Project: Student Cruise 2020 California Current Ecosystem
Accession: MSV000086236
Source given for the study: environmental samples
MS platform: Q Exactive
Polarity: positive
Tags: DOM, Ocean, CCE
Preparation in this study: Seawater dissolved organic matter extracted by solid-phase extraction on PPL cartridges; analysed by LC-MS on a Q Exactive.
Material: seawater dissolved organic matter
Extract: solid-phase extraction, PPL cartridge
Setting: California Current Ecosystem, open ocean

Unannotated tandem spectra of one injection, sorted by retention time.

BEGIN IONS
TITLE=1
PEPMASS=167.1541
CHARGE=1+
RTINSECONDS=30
84.960 100
102.971 25
120.981 15
125.071 3
125.986 3
143.997 5
167.154 51
END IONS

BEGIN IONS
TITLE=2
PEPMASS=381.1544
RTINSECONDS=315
173.096 55
215.107 62
229.122 67
243.101 59
243.138 48
257.117 67
271.133 56
275.128 45
285.113 55
289.144 47
299.128 58
299.165 44
303.125 67
317.139 85
335.150 49
345.134 73
345.171 46
346.132 43
349.137 54
363.142 100
364.140 52
381.158 97
END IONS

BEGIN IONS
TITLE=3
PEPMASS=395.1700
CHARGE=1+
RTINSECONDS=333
215.106 51
229.122 48
239.107 41
243.138 45
253.123 42
257.116 42
271.133 65
285.113 44
285.149 40
289.144 38
299.128 58
303.160 39
313.143 60
317.139 63
331.155 72
349.166 38
359.149 77
360.150 56
363.155 43
377.161 100
378.158 60
395.174 91
END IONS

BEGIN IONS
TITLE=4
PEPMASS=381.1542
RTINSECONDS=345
173.096 56
187.112 53
215.107 72
229.122 64
243.102 65
243.138 52
257.117 80
271.133 56
275.128 55
285.113 72
289.144 49
299.164 49
303.124 85
317.139 78
335.150 64
345.133 55
345.170 52
349.132 54
363.145 85
363.182 50
364.140 59
381.151 100
END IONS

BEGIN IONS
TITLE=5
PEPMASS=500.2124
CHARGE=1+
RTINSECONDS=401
167.071 21
227.107 20
285.112 23
299.128 25
313.108 20
327.122 33
355.154 21
359.150 24
369.170 20
373.126 28
387.139 31
387.189 22
405.151 36
419.168 24
423.163 24
433.142 36
447.160 20
447.214 26
451.156 37
465.162 24
465.215 29
500.207 100
END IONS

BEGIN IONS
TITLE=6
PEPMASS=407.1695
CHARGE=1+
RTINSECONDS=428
157.101 14
199.112 15
227.107 18
241.122 19
255.102 16
255.138 17
269.119 21
269.152 16
283.133 16
283.169 14
287.128 16
297.112 16
301.143 16
329.139 24
329.175 16
343.190 16
347.150 14
371.185 16
375.141 19
389.152 24
389.205 17
407.169 100
END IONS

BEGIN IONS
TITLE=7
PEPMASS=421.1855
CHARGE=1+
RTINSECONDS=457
109.065 13
119.086 14
135.081 14
183.117 13
187.111 13
199.112 15
201.091 14
227.107 17
241.122 22
243.137 13
255.138 20
269.118 16
283.133 16
297.148 15
301.143 16
311.128 17
343.154 20
361.164 15
371.144 13
389.160 18
403.169 26
421.190 100
END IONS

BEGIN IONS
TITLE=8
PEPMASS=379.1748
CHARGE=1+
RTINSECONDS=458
157.101 36
171.117 32
173.096 32
185.096 34
187.111 33
199.112 35
213.127 40
227.107 48
241.122 52
255.138 45
259.133 41
273.149 38
283.133 42
287.128 41
301.143 59
315.159 31
319.154 39
329.139 41
333.170 33
347.149 42
361.164 51
379.174 100
END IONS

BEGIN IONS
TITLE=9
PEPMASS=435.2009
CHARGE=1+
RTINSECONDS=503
95.086 66
107.086 78
131.086 66
133.101 84
173.096 70
183.117 76
223.112 71
237.128 100
255.138 95
265.123 69
269.117 79
269.154 67
283.133 82
297.148 96
325.143 89
343.154 84
357.169 94
385.162 95
400.183 72
403.179 84
417.183 85
418.192 71
END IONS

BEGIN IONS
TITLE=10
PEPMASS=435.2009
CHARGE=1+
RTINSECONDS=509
107.086 92
109.065 73
119.086 91
121.102 75
133.101 79
145.102 79
173.097 65
189.091 65
195.117 69
209.133 64
241.123 66
255.138 78
269.155 64
279.139 64
283.133 72
297.150 100
325.143 76
343.155 74
357.168 90
385.163 71
403.177 98
417.187 67
END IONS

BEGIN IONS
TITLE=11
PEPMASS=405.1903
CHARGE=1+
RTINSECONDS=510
119.086 14
157.102 13
159.117 12
171.117 12
197.097 12
197.133 12
225.092 13
225.128 15
239.143 13
253.122 16
267.139 15
281.153 12
285.148 16
299.164 12
313.144 19
327.159 16
345.170 15
355.154 13
373.165 17
387.180 14
387.218 12
405.189 100
END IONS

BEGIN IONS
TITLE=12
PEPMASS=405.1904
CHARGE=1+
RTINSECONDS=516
95.086 13
119.086 14
157.102 13
211.113 13
225.128 13
239.144 15
243.139 14
253.122 22
267.139 21
281.155 14
285.149 18
299.165 15
313.144 21
327.160 19
341.175 12
345.170 14
355.154 12
369.206 12
373.167 23
387.179 14
388.184 12
405.189 100
END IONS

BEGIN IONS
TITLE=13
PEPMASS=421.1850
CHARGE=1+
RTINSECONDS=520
121.102 17
133.101 17
145.101 20
171.117 24
173.096 17
189.091 17
211.112 24
213.128 20
223.112 17
225.128 18
227.107 19
241.123 26
255.138 17
265.123 19
269.154 17
283.134 25
301.143 18
311.128 22
343.154 22
371.149 17
389.155 35
421.184 100
END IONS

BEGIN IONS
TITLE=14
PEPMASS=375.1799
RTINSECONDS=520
107.086 12
119.086 12
133.101 13
135.080 14
145.101 12
213.127 12
223.112 14
227.106 14
237.128 16
241.123 16
251.144 15
255.137 20
269.154 12
297.148 23
311.164 12
311.201 12
315.159 18
329.175 12
343.151 19
357.169 20
357.205 16
375.178 100
END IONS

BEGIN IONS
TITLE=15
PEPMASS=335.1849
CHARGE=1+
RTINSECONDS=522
119.086 9
157.101 10
159.117 11
171.117 9
173.133 9
187.112 13
201.128 8
215.107 12
215.143 10
229.122 11
229.159 9
233.117 10
243.101 8
243.137 9
257.119 9
257.153 17
275.130 10
275.161 8
289.179 9
303.158 12
317.174 20
335.183 100
END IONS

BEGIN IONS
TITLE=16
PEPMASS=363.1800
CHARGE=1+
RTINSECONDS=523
119.086 28
171.117 35
173.096 27
183.117 28
187.112 28
197.133 26
225.128 40
239.143 31
243.137 44
253.123 26
257.117 28
257.154 38
267.138 35
271.133 34
285.149 55
299.165 29
303.160 41
313.143 29
317.174 33
331.154 42
345.170 43
363.179 100
END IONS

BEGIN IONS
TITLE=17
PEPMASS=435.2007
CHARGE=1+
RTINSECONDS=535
107.086 73
119.086 79
133.102 71
135.081 81
159.081 72
183.117 72
187.113 72
195.117 75
199.112 72
237.128 71
255.139 83
269.154 87
279.138 74
283.133 77
297.148 98
325.144 85
325.181 72
343.154 99
357.169 93
385.164 88
403.174 100
417.188 88
END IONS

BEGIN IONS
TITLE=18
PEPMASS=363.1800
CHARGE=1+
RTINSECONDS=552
107.086 23
119.086 27
171.117 23
173.096 28
185.133 23
187.112 26
197.133 32
211.112 26
225.127 37
229.122 32
243.138 38
253.123 24
257.153 29
271.133 34
285.149 42
303.159 32
313.143 29
317.175 28
331.153 44
345.170 43
345.207 29
363.178 100
END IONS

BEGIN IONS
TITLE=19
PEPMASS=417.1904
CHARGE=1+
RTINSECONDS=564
93.070 9
107.085 10
119.086 11
145.101 10
157.101 8
159.117 8
171.116 8
187.111 10
215.106 8
223.147 8
225.127 7
285.147 8
297.147 8
331.152 7
339.195 9
353.173 9
357.169 9
367.191 12
385.159 13
399.177 8
399.216 11
417.187 100
END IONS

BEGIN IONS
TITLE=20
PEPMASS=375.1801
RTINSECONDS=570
95.086 22
157.102 21
171.117 19
195.117 20
209.133 22
213.127 21
223.112 22
227.107 19
237.128 23
241.122 30
255.138 35
265.123 22
269.154 29
283.133 31
297.149 31
297.185 20
315.159 25
315.196 18
325.144 21
343.154 37
357.206 26
375.178 100
END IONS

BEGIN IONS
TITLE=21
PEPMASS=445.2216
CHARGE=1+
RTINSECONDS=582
93.070 66
95.086 100
107.086 95
109.065 82
109.102 63
119.086 94
121.101 69
133.101 72
135.081 62
143.086 70
145.102 71
149.097 80
167.070 61
171.117 78
173.097 71
175.112 85
241.122 62
265.122 72
293.153 72
353.175 70
367.188 72
413.195 84
END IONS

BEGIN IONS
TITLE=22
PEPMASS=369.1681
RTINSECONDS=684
142.938 19
192.792 3
242.251 3
324.326 22
369.168 100
END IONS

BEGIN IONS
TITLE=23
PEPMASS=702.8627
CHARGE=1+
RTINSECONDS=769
90.977 42
158.964 49
226.951 100
294.939 4
362.926 15
END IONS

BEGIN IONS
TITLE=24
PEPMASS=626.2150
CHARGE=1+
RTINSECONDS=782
91.058 62
149.045 7
167.055 10
223.064 46
225.043 37
227.022 9
266.998 3
268.978 17
281.051 10
283.031 6
285.009 58
297.082 7
299.061 67
303.020 10
341.017 4
342.997 4
355.070 100
359.028 37
371.101 28
373.080 13
429.089 15
445.120 3
END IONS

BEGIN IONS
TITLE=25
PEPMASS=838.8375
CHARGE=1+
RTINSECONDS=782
90.977 35
158.964 42
226.951 100
294.939 3
362.926 20
430.914 15
END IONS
